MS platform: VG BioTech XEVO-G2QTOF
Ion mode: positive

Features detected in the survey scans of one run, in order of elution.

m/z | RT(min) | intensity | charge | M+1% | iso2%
197.149 | 6.40 | 1.5e2 | - | - | -
267.170 | 6.40 | 1.4e2 | - | - | -
253.175 | 6.40 | 1.3e2 | - | - | -
516.205 | 6.40 | 2.6e2 | - | - | -
171.102 | 6.40 | 1.7e2 | - | - | -
504.295 | 6.41 | 3.3e2 | - | - | -
139.986 | 6.41 | 2.0e2 | - | - | -
91.502 | 6.41 | 1.9e2 | - | - | -
169.121 | 6.41 | 1.4e2 | - | - | -
283.172 | 6.42 | 4.2e2 | - | - | -
169.088 | 6.42 | 3.9e2 | - | - | -
435.247 | 6.42 | 1.6e2 | - | - | -
525.232 | 6.42 | 1.4e2 | - | - | -
186.959 | 6.42 | 1.2e2 | - | - | -
469.266 | 6.43 | 2.2e2 | - | - | -
153.128 | 6.43 | 3.2e2 | - | - | -
224.163 | 6.43 | 4.2e2 | - | - | -
533.216 | 6.44 | 4.1e2 | - | - | -
532.335 | 6.44 | 2.1e2 | - | - | -
148.059 | 6.44 | 1.2e2 | - | - | -
435.262 | 6.44 | 1.7e2 | - | - | -
308.095 | 6.45 | 2.0e2 | - | - | -
417.250 | 6.45 | 1.9e2 | - | - | -
185.152 | 6.45 | 1.8e2 | - | - | -
153.126 | 6.45 | 3.9e2 | - | - | -
128.950 | 6.46 | 2.7e2 | - | - | -
184.981 | 6.46 | 1.3e2 | - | - | -
169.084 | 6.46 | 3.1e2 | - | - | -
199.026 | 6.46 | 1.4e2 | - | - | -
156.988 | 6.46 | 1.3e2 | - | - | -
223.986 | 6.46 | 1.8e2 | - | - | -
90.507 | 6.46 | 1.6e2 | - | - | -
111.520 | 6.47 | 1.8e2 | - | - | -
517.216 | 6.47 | 1.4e2 | - | - | -
182.984 | 6.47 | 1.8e2 | - | - | -
246.151 | 6.47 | 1.5e2 | - | - | -
113.017 | 6.47 | 1.3e2 | - | - | -
295.223 | 6.48 | 1.7e2 | - | - | -
125.093 | 6.48 | 1.4e2 | - | - | -
128.107 | 6.51 | 1.5e2 | - | - | -
437.263 | 6.52 | 2.4e2 | - | - | -
102.033 | 6.52 | 1.4e2 | - | - | -
267.172 | 6.52 | 3.7e2 | - | - | -
153.127 | 6.52 | 3.6e2 | - | - | -
436.255 | 6.52 | 3.0e2 | - | - | -
527.236 | 6.52 | 2.5e2 | - | - | -
517.227 | 6.52 | 2.0e2 | - | - | -
417.246 | 6.52 | 1.5e2 | - | - | -
94.045 | 6.52 | 1.2e2 | - | - | -
437.273 | 6.52 | 2.8e2 | - | - | -
535.250 | 6.53 | 3.9e2 | - | - | -
188.957 | 6.53 | 2.5e2 | - | - | -
455.279 | 6.53 | 3.9e2 | - | - | -
311.203 | 6.53 | 1.9e2 | - | - | -
427.295 | 6.53 | 1.4e2 | - | - | -
149.931 | 6.54 | 2.3e2 | - | - | -
186.958 | 6.54 | 2.0e2 | - | - | -
223.170 | 6.54 | 1.3e2 | - | - | -
171.137 | 6.55 | 2.9e2 | - | - | -
488.288 | 6.55 | 2.1e2 | - | - | -
488.307 | 6.55 | 2.8e2 | - | - | -
169.087 | 6.55 | 2.2e2 | - | - | -
283.180 | 6.55 | 1.7e2 | - | - | -
253.181 | 6.55 | 1.4e2 | - | - | -
588.284 | 6.55 | 1.4e2 | - | - | -
471.277 | 6.55 | 4.1e2 | 1 | 38 | -
535.223 | 6.55 | 2.3e2 | - | - | -
112.517 | 6.55 | 1.5e2 | - | - | -
283.171 | 6.56 | 3.9e2 | - | - | -
153.124 | 6.56 | 2.1e2 | - | - | -
223.990 | 6.56 | 1.8e2 | - | - | -
110.020 | 6.57 | 4.0e2 | - | - | -
184.986 | 6.57 | 3.5e2 | - | - | -
156.990 | 6.57 | 1.8e2 | - | - | -
182.987 | 6.57 | 1.6e2 | - | - | -
190.956 | 6.57 | 1.3e2 | - | - | -
509.231 | 6.57 | 1.2e2 | - | - | -
199.986 | 6.58 | 1.5e2 | - | - | -
295.230 | 6.58 | 1.8e2 | - | - | -
488.316 | 6.58 | 1.3e2 | - | - | -
239.166 | 6.58 | 1.3e2 | - | - | -
142.122 | 6.59 | 2.5e2 | - | - | -
130.050 | 6.59 | 1.9e2 | - | - | -
102.013 | 6.59 | 1.9e2 | - | - | -
516.320 | 6.59 | 1.5e2 | - | - | -
139.988 | 6.59 | 2.9e2 | - | - | -
128.951 | 6.59 | 2.1e2 | - | - | -
224.163 | 6.59 | 4.0e2 | - | - | -
169.977 | 6.59 | 2.6e2 | - | - | -
153.126 | 6.60 | 2.4e2 | - | - | -
197.156 | 6.60 | 1.3e2 | - | - | -
183.140 | 6.60 | 1.3e2 | - | - | -
171.148 | 6.61 | 1.9e2 | - | - | -
365.142 | 6.61 | 3.7e2 | - | - | -
90.505 | 6.61 | 2.5e2 | - | - | -
131.533 | 6.62 | 1.4e2 | - | - | -
171.136 | 6.62 | 1.2e2 | - | - | -
527.189 | 6.62 | 4.2e2 | 1 | 27 | -
183.136 | 6.63 | 1.7e2 | - | - | -
283.164 | 6.63 | 2.2e2 | - | - | -
